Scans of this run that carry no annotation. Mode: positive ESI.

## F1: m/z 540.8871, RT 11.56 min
130.0069,167
133.0104,188
158.9872,243
175.9809,185
200.9829,999
226.9825,346
265.9992,176
269.1709,158
271.0223,173
271.1599,158
298.9696,202
336.9964,173
362.9708,161
407.2692,164

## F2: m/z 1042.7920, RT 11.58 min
226.9551,387
294.9413,176
362.9345,236
430.9264,758
431.9285,208
498.9118,682
499.9224,356
566.9037,999
634.8917,514
702.8852,371
703.8842,223
770.8687,439
838.8477,158
903.7760,156

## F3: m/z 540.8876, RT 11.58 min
129.9600,253
129.9891,262
130.9935,234
158.9654,307
173.0839,194
197.9828,211
200.9555,999
216.9254,177
226.9537,357
229.1612,158
245.9593,141
304.1621,160
311.0208,144
402.2702,144

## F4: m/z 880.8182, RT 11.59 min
158.9668,309
226.9558,999
362.9355,300
404.9210,261
430.9203,270
566.9309,285
605.9160,192
608.8932,483
676.8827,435
702.8727,198
706.2559,231
744.8807,216
877.7481,570
878.7614,387

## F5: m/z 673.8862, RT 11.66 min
130.0062,184
158.9882,162
163.1026,121
175.0627,119
200.9807,512
226.9849,999
242.9638,213
266.0001,654
336.9759,351
401.9950,195
404.9746,162
430.9863,156
458.2265,143
670.4641,125

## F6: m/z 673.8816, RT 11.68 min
158.9935,307
200.9890,739
210.1886,145
226.9941,943
266.0158,999
273.2362,181
329.1490,151
336.9945,193
352.9719,145
364.0021,145
431.0043,170
448.0607,148
473.0079,154
482.1635,140

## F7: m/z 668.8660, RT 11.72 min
158.9955,203
226.9941,999
294.9915,221
362.9931,253
396.9622,86
415.4626,89
430.9944,539
431.9957,147
498.9965,272
566.9982,270
634.9875,195
664.9873,100
665.5469,97
665.6547,104

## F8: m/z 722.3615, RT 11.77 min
158.9870,276
200.9789,279
226.9862,999
227.9885,214
294.9848,205
362.9873,312
363.9968,177
379.9628,203
430.9779,571
446.8440,175
447.9681,163
469.9810,166
540.9689,172
685.5566,450

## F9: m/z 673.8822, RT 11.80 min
107.9834,121
200.9784,312
216.9544,133
219.9782,118
226.9833,999
242.9604,156
244.9656,118
266.0030,476
294.9821,143
362.9750,211
368.9412,121
404.9799,118
472.9558,143
635.1429,133

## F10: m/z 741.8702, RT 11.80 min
158.9876,404
198.0004,220
216.9452,216
226.9791,999
266.0005,667
294.9816,321
313.3047,249
334.0019,281
336.9740,501
359.3230,206
404.9752,353
430.9682,310
469.9892,332
472.9664,227

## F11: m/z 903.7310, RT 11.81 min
158.9847,310
198.0060,169
226.9819,537
227.9863,132
243.9776,204
362.9755,680
430.9733,999
496.0019,127
498.9717,516
566.9708,462
634.9677,208
702.9666,175
838.9563,177
901.8516,236

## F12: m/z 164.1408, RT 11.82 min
93.0660,75
93.0795,66
105.0709,66
105.9910,73
106.0771,75
120.0941,390
121.1038,66
134.1120,775
135.1200,999
136.1236,227
136.9788,68
146.1154,76
148.1319,330
149.1371,245

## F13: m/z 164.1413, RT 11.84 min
91.0822,138
93.0856,115
106.0773,123
117.0707,103
120.0974,103
122.1113,107
123.1118,134
132.0920,117
134.1096,999
135.1172,960
136.1211,382
147.1033,123
148.1274,111
149.1348,302

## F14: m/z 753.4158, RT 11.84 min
200.9649,77
216.9379,75
226.9733,347
333.9980,75
362.9628,77
430.9533,156
469.9888,137
684.9566,81
685.5101,999
686.5132,435
687.5052,191
688.5084,78
709.4644,98
711.4714,105

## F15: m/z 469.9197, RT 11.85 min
130.0003,999
131.0077,119
158.9817,177
197.9964,255
198.9807,177
200.9734,237
221.9974,119
230.0884,107
230.1458,116
265.9933,110
309.3120,214
399.2521,151
452.3243,116
468.1432,104

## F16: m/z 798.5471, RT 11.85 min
64.9497,78
136.1264,999
137.1243,235
138.1343,101
216.9467,72
226.9770,260
227.9740,66
362.9653,115
430.9539,78
447.9585,67
459.9458,67
582.9427,67
634.9464,67
685.5103,80

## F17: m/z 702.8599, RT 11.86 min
158.9777,87
226.9709,999
227.9743,49
294.9659,139
362.9576,273
430.9547,114
431.9621,29
488.9146,27
496.9302,20
498.9416,45
700.6243,26

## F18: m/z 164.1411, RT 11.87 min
105.0654,65
107.0834,63
117.0797,63
119.0758,85
120.0895,160
121.1024,85
134.1075,575
135.1157,999
136.1184,82
138.1039,79
148.1261,84
148.9093,75
149.1324,317
150.1215,75

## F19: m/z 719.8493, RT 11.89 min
129.9916,210
158.9740,312
226.9658,999
242.9472,181
265.9742,340
310.0861,213
329.2533,204
340.0592,194
362.9522,302
379.9377,226
430.9449,363
471.9721,178
498.9270,191
515.9156,191

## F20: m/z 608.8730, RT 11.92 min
176.9469,223
200.9635,433
226.9597,559
265.9748,803
266.9772,330
336.9457,999
361.0565,206
362.9527,264
402.9747,261
404.9347,330
405.0007,223
447.9295,288
461.0244,220
498.9338,237

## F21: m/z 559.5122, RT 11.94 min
151.1398,359
158.9673,480
175.0482,346
179.0788,359
200.9587,474
216.9309,999
218.9259,333
226.9605,576
228.9633,371
286.9956,320
366.9168,307
475.4214,320
512.4324,314
557.4926,429

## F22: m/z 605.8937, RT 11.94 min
129.9924,382
158.9697,571
197.9815,206
200.9577,999
221.9789,179
226.9605,670
227.9650,196
230.0698,179
237.1298,216
242.9222,209
251.1658,173
265.9717,750
266.1376,226
375.2168,179

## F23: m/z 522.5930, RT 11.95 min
158.9929,999
193.0824,641
198.2296,656
201.9626,925
226.9624,627
254.2950,835
255.2988,776
273.0752,880
282.3248,746
292.1400,582
373.9572,612
385.1900,582
519.5890,850
520.9963,627

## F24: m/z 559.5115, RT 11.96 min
90.9776,288
158.9644,386
200.9592,186
216.9275,999
217.1190,209
218.9229,599
226.9561,994
250.1627,195
294.9550,249
420.9094,253
434.8914,195
513.3522,182
556.8442,231
557.0274,191

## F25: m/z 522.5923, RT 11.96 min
158.9697,971
158.9927,901
161.0066,676
184.9856,521
195.1004,661
202.9929,549
209.0804,760
254.9067,760
282.3234,577
317.0872,999
404.9411,563
447.2549,633
461.3464,507
506.2344,732

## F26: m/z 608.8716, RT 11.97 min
158.9660,237
200.9538,999
226.9562,407
227.1261,87
247.9171,91
265.9632,394
266.9717,146
268.9615,122
305.9558,91
311.9411,91
336.9326,165
362.9335,109
378.9167,87
556.8395,98

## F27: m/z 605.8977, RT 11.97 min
129.9858,195
158.9675,403
158.9885,162
197.9770,233
200.9564,999
226.9536,578
226.9852,155
232.0596,145
242.9255,145
265.9661,783
271.0550,155
362.9306,132
437.1827,185
533.4490,172

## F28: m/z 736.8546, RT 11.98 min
226.9534,999
243.0882,117
294.9395,184
336.9271,117
361.8669,126
362.9270,548
397.2259,115
430.9189,380
498.9115,182
566.8935,177
567.8860,240
634.8698,386
635.8798,164
702.8689,159

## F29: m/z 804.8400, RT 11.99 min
226.9514,999
227.9467,168
294.9433,357
362.9292,587
404.9142,122
429.0395,124
430.9160,516
498.9038,262
566.8959,428
599.8500,131
634.8877,249
702.8724,348
801.6958,120
801.7705,154

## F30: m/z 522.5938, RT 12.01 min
132.9844,66
158.9613,177
216.9193,55
226.9507,60
227.9482,55
243.9402,55
270.3106,62
303.2171,58
314.2282,53
336.9237,83
385.1765,53
404.9175,94
519.2207,75
522.5945,999

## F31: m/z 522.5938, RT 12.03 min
158.9631,63
183.0124,69
200.9456,52
226.9534,105
227.9512,56
250.8706,56
274.1689,60
287.9510,67
359.1571,56
362.9235,56
373.9749,61
409.9107,57
515.6985,53
522.5943,999

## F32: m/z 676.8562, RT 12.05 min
158.9646,493
200.9505,289
226.9515,654
242.9205,198
243.9447,198
265.9613,773
336.9270,999
362.9247,421
401.9402,308
404.9110,402
405.9277,286
430.9127,276
469.9265,421
472.9021,519

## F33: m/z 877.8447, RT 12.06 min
226.9507,577
265.9626,349
337.9360,245
362.9240,277
401.9389,335
430.9103,245
431.0388,235
469.9199,529
470.9414,232
472.9056,999
498.8973,321
537.9050,283
702.8625,280
875.7483,321

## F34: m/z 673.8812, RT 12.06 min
129.9855,300
158.9641,150
200.9522,445
218.9184,162
226.9524,999
227.9616,159
242.9170,153
265.9602,979
266.9557,167
336.9275,578
362.9274,165
440.9497,136
496.1715,150
641.8271,176

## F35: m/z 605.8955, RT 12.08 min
129.9901,336
151.0760,129
158.9628,349
159.9678,132
200.9535,411
226.9487,634
227.9630,185
228.9587,134
241.0145,172
242.9280,134
265.9612,999
362.9317,166
407.2205,150
422.8826,142

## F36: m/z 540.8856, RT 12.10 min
129.9883,258
132.9845,147
135.0049,147
158.9652,531
197.9778,249
200.9539,999
226.9498,276
254.2898,180
265.9695,168
268.9463,150
315.2367,192
351.2046,162
475.3348,150
538.5857,147

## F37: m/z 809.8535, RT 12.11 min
150.1288,999
150.1527,274
151.1357,218
158.9664,336
169.0941,188
200.9628,231
226.9519,778
265.9637,630
336.9259,639
362.9271,260
393.3034,198
404.9255,297
430.9231,590
469.9339,363

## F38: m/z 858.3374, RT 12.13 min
158.9780,562
226.9740,999
336.9555,239
362.9550,262
379.9455,300
404.9523,191
498.9599,259
515.9393,392
552.0391,198
566.9501,259
583.0117,198
602.8617,194
770.9209,201
840.9296,225

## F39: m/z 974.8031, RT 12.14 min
106.9771,148
226.9851,412
227.9880,206
362.9797,531
363.9727,151
430.9766,999
498.9733,450
499.9806,262
500.9929,150
566.9755,667
567.9849,182
568.9752,224
634.9722,673
702.9616,175

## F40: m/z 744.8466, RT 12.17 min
158.9794,257
226.9687,607
265.9823,788
336.9549,341
336.9911,261
362.9644,417
404.9485,999
430.9417,582
431.9397,291
433.2679,367
469.9644,666
471.9866,274
472.9376,434
540.9435,717

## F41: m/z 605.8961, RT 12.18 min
158.9777,135
167.0166,139
198.7940,95
198.9737,106
200.9682,999
226.9695,567
263.1098,154
265.9846,750
266.9883,181
270.0246,101
299.1380,130
336.9534,320
434.9440,110
447.9485,154

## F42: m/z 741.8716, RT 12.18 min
120.9722,178
135.0171,178
201.9720,191
226.9691,999
261.1667,210
265.9872,382
266.9786,185
333.9873,175
336.9560,496
401.9763,277
404.9471,267
432.9620,181
433.2556,251
607.1539,178

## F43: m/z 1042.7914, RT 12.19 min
90.9780,270
158.9699,355
226.9563,646
265.9651,162
362.9353,293
430.9272,574
498.9088,427
566.9023,741
567.9232,190
634.8998,999
635.9114,157
702.8824,443
770.8718,304
771.8854,185

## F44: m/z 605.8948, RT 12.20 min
129.9899,191
158.9693,689
181.0580,162
200.9579,999
226.9539,886
228.9571,307
265.9262,197
265.9704,721
268.9694,223
325.0225,165
362.9388,210
366.9117,181
375.9406,168
436.9122,171

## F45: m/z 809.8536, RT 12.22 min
150.1290,635
158.9641,698
226.9530,999
265.9664,641
333.9484,229
335.9381,232
336.9341,346
362.9302,349
363.9521,189
430.9217,537
447.9074,210
469.9343,223
540.9411,207
770.8613,189

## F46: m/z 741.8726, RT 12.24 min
158.9708,331
174.9459,189
200.9615,586
226.9639,999
265.9764,608
294.9578,261
336.9414,539
362.9458,287
381.3237,192
401.9568,243
404.9439,265
430.9468,378
435.1969,221
647.9283,189

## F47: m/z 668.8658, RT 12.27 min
158.9777,380
159.9823,89
226.9730,999
294.9651,158
331.2904,105
362.9628,409
401.9650,89
430.9538,451
431.9567,149
498.9460,348
566.9373,119
567.9428,117
570.9035,91
634.9443,150

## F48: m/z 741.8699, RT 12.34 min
158.9996,571
200.9944,349
227.0010,999
266.0201,518
337.0001,584
363.0044,418
402.0347,292
405.0057,508
431.0141,279
433.3295,392
472.9925,252
472.9996,222
703.0134,212
729.9651,209

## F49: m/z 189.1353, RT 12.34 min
121.1241,151
128.0865,151
134.1242,999
135.1328,145
136.0269,77
142.1484,74
144.1129,98
146.1221,168
148.1405,145
149.1530,278
159.1219,115
173.1468,154
174.1697,189
175.1720,95

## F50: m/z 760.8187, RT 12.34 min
159.0005,388
216.9691,270
217.9708,205
227.0037,999
295.0028,232
336.9992,228
352.9801,479
363.0070,399
364.0034,205
397.3267,201
431.0089,319
479.1207,216
544.9891,220
757.7745,425

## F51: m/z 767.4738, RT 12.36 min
159.0049,122
227.0087,999
295.0172,119
359.2112,28
363.0219,356
431.0290,273
437.3223,61
449.1861,30
499.0328,51
567.0378,54
625.0013,35
635.0387,35
695.0272,31
703.0533,51

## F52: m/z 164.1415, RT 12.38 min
91.0828,114
93.1017,158
106.0918,130
120.0346,142
120.1160,661
121.1237,135
122.1240,149
133.1282,156
134.1365,990
135.1017,135
135.1452,999
148.0488,130
148.1554,261
149.1593,163

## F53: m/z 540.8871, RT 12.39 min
130.0303,106
150.1702,108
159.0113,227
198.0336,108
201.0093,999
210.9763,112
227.0190,356
266.0429,121
269.0696,104
270.0663,117
335.2207,123
340.1476,121
375.2109,119
471.4614,104

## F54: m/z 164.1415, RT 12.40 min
103.0874,96
107.1050,112
120.1168,208
121.1274,108
133.1289,96
134.1382,519
135.1470,999
136.1464,145
141.1867,127
146.1485,96
147.1474,110
148.1581,325
149.1656,227
162.1819,139

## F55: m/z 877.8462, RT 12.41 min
159.0114,242
227.0240,999
243.0023,204
266.0460,286
295.0259,242
363.0453,468
431.0535,687
449.0488,197
470.0760,598
472.0761,200
473.0551,318
499.0685,305
538.0840,318
570.2324,216

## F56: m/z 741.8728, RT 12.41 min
159.0143,326
175.0975,193
201.0144,344
227.0242,999
266.0500,718
337.0323,264
394.1477,190
402.0647,240
405.0461,234
431.0576,225
433.3730,477
470.0689,326
511.3066,169
568.0908,175

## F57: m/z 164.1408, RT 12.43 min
118.1039,94
119.1032,78
120.1197,586
121.1211,199
130.1031,84
131.1223,84
132.1202,107
134.1381,875
135.1475,999
138.0141,80
146.1453,147
148.1525,214
149.1644,334
150.1707,86

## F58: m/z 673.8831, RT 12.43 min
198.0371,153
201.0137,999
222.1961,150
227.0235,953
228.0256,183
243.0041,246
266.0447,630
293.3051,146
337.0360,288
363.0455,194
380.0481,164
411.3192,157
431.0526,168
436.3256,146

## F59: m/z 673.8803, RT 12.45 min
130.0308,346
159.0176,410
198.0377,198
201.0156,999
227.0239,673
266.0472,854
267.0533,266
301.3120,182
304.0859,202
337.0313,266
363.0442,407
401.4161,229
402.0634,430
431.0469,282

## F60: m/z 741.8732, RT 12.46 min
159.0133,159
201.0155,699
227.0228,898
228.0278,218
266.0460,999
268.2068,161
311.0150,161
313.3801,164
337.0327,548
363.0402,156
402.0677,298
405.0473,216
433.3736,233
470.0790,181

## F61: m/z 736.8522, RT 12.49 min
159.0149,685
227.0231,999
228.0261,155
295.0346,194
363.0437,877
431.0498,724
432.0860,153
438.3063,126
499.0653,312
500.0706,161
567.0760,242
635.0767,163
703.0954,213
704.0905,271

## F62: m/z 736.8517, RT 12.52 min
131.0355,71
227.0228,999
229.0303,110
295.0302,151
297.0357,70
363.0414,369
431.0509,409
432.0586,72
499.0565,121
530.5813,79
567.0776,162
568.0563,74
635.0859,202
704.0781,96

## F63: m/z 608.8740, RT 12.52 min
91.0085,171
130.0326,177
198.0357,195
201.0160,714
202.0191,189
227.0231,379
266.0470,496
337.0343,999
363.0510,230
380.0237,180
405.0409,571
473.0660,251
503.0306,192
565.9756,177

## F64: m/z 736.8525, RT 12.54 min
159.0135,495
227.0220,999
228.0325,125
343.3515,121
363.0371,431
431.0526,792
447.0424,102
463.0067,123
463.2295,104
499.0656,474
567.0723,472
635.0865,232
668.6806,104
703.0883,180

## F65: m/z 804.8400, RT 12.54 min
159.0124,211
201.0075,223
227.0222,999
295.0423,214
363.0483,378
364.0378,130
393.3096,122
431.0457,607
499.0616,358
500.0507,130
567.0772,182
579.1065,133
635.0761,315
703.0925,292

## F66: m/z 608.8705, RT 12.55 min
135.0416,147
201.0152,478
227.0193,595
266.0482,559
269.0189,140
337.0304,999
363.0370,169
379.0174,233
405.0471,338
426.0868,128
431.0544,131
448.0510,133
473.0437,224
499.0616,131

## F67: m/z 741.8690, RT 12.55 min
159.0163,340
201.0149,370
227.0226,729
266.0470,999
295.0331,243
334.0638,252
402.0486,197
405.0427,401
431.0533,377
437.3276,194
473.0471,392
538.0765,203
567.1411,219
584.0892,197

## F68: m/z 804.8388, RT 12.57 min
227.0229,999
228.0237,273
295.0357,231
363.0432,588
364.0421,315
431.0527,813
437.3360,186
499.0652,270
567.0706,308
601.3845,183
641.3864,180
703.0732,321
771.0890,642
800.9399,202

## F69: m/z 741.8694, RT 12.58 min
159.0226,161
201.0174,258
227.0218,999
228.0295,148
229.0364,153
244.0039,177
266.0465,489
268.0534,150
295.0254,215
337.0349,384
364.0586,169
431.0442,250
433.3632,336
473.0525,183

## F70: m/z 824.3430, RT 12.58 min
91.0123,197
159.0128,310
159.0348,183
227.0218,999
295.0322,239
334.0543,144
353.0119,168
363.0423,253
395.1473,165
402.0861,168
431.0520,436
499.0596,156
557.0360,168
567.0748,242

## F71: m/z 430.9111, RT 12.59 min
91.0071,203
159.0146,999
160.0181,46
161.0771,43
161.0999,37
191.0921,20
227.0229,291
228.0223,44
229.0241,37
360.3235,31

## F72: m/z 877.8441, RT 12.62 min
227.0210,929
387.3244,480
431.0538,999
473.0515,359
499.0672,743
512.3279,397
538.0907,352
541.0776,423
567.0811,410
580.1033,352
609.0731,711
674.4838,346
745.0887,480
875.9587,384

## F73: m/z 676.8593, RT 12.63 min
106.9833,192
201.0167,391
227.0219,953
266.0414,270
271.0678,203
337.0352,334
338.0426,274
405.0439,999
450.0609,199
470.0780,483
473.0543,235
538.0886,195
541.0669,224
645.1274,224

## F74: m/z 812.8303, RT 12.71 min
150.1749,999
227.0219,755
244.0258,180
363.0392,488
431.0505,257
470.0724,230
470.1269,164
473.0572,199
538.0911,233
541.0616,329
609.0822,239
610.1025,185
652.0826,278
809.9844,193

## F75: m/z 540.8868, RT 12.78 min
106.9833,144
130.0267,282
131.0310,159
135.0430,149
159.0139,231
176.0125,144
198.0327,117
201.0137,999
227.0213,428
291.2529,141
313.0543,128
325.2329,162
339.2552,128
363.0455,146

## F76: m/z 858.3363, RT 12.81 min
130.0363,156
227.0186,999
363.0375,289
380.0357,156
431.0509,274
432.0613,156
435.0288,159
439.1111,156
447.0268,277
470.0766,176
567.0771,205
586.0963,159
635.0709,318
704.0800,167

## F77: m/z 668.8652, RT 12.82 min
159.0070,252
227.0166,999
259.0242,121
295.0189,191
363.0255,336
393.4116,114
398.9512,123
402.0643,116
431.0397,614
432.0310,155
499.0504,375
567.0577,362
635.0556,191
636.0455,114

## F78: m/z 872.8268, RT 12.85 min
159.0016,253
218.9774,111
227.0116,999
228.0155,188
363.0254,297
430.9070,123
431.0320,350
433.0583,107
500.0285,119
567.0441,245
568.0527,148
606.0743,160
703.0593,162
870.0132,119

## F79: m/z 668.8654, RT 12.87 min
91.0003,82
159.0027,230
216.9747,96
227.0068,999
229.0132,90
337.0049,106
363.0158,407
364.0128,103
431.0232,444
462.9918,87
499.0226,205
567.0331,242
635.0308,235
636.0232,87

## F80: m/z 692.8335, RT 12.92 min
200.9954,212
216.9687,375
226.9973,999
228.1146,125
230.9764,137
242.9772,119
277.0038,119
283.0892,119
352.9677,189
362.9996,227
366.9908,121
409.0285,127
434.9748,187
473.0077,169

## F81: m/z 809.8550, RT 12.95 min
130.0045,155
158.9922,190
226.9935,999
266.0101,374
334.0118,164
336.9925,235
363.0003,494
404.9889,155
470.0172,175
472.9943,164
499.0034,162
538.0004,175
540.9796,164
641.2683,142

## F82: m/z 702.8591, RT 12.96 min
158.9906,107
226.9885,999
227.9905,63
228.9879,29
294.9888,85
362.9868,418
363.9883,39
364.9958,27
430.9869,165
498.9907,44

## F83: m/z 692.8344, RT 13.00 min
135.0257,132
158.9863,334
226.9864,999
336.9772,281
352.9490,252
354.9434,156
362.9835,417
420.9590,143
422.9432,130
430.9807,323
489.1111,125
490.9264,127
566.9806,167
648.1813,147

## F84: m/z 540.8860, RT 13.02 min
133.0047,143
135.0191,299
140.9777,163
158.9844,134
174.9651,139
200.9787,999
226.9810,406
227.9791,136
265.9986,341
272.9684,153
279.0591,139
308.9832,141
332.0370,129
336.9658,134

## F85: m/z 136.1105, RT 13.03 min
93.0801,36
94.0735,93
104.0621,40
105.0695,45
106.0781,249
107.0824,44
108.0815,44
115.0686,48
116.0763,48
120.0931,500
121.1015,999
122.1053,224
124.0902,39
134.1117,162

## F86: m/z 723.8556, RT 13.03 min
158.9793,466
226.9745,999
295.9678,236
362.9594,310
393.3379,191
401.9832,213
430.9583,356
447.9467,178
472.9529,304
537.9688,194
566.9500,333
608.9661,320
634.9261,191
721.6587,184

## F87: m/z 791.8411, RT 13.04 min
158.9814,251
226.9777,999
232.9965,100
294.9655,130
362.9642,94
381.9701,94
430.9634,206
432.9725,91
469.9939,83
541.0430,91
552.5662,82
566.9485,77
608.9380,135
702.9478,77

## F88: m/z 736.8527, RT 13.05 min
158.9797,149
226.9698,999
294.9668,109
362.9563,399
363.9631,72
430.9546,289
431.9510,88
498.9438,218
499.9378,117
500.9544,99
566.9443,258
568.9389,74
634.9328,207
702.9211,174

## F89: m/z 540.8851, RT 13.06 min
129.9998,103
135.0130,150
158.9794,195
200.9691,999
202.9725,155
223.1160,113
226.9750,354
233.0526,150
254.2888,101
265.9852,190
294.9612,122
336.9571,113
473.2738,136
480.2486,148

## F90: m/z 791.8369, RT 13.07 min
90.9858,140
158.9785,152
200.9672,262
226.9697,999
265.9878,234
362.9601,265
364.9479,152
430.9528,351
435.9342,147
498.9410,421
540.9581,207
566.9427,159
608.9307,169
702.9315,149

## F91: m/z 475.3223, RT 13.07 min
135.0130,679
158.9783,553
174.9728,592
179.0426,407
200.9673,999
226.9681,611
253.1222,620
314.9079,359
349.1536,436
349.2875,543
405.1326,514
405.2648,533
455.3227,727
457.3507,611

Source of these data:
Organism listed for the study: Scleractinia
MS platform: maXis
Preparation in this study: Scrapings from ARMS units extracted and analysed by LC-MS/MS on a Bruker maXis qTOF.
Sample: material: ARMS unit scrapings; method: maXis qTOF LC-MS; setting: coral reef with pH gradient, Papua New Guinea
Data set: Papua New Guinea pH gradient ARMS
Keywords: marine, coral, ARMS
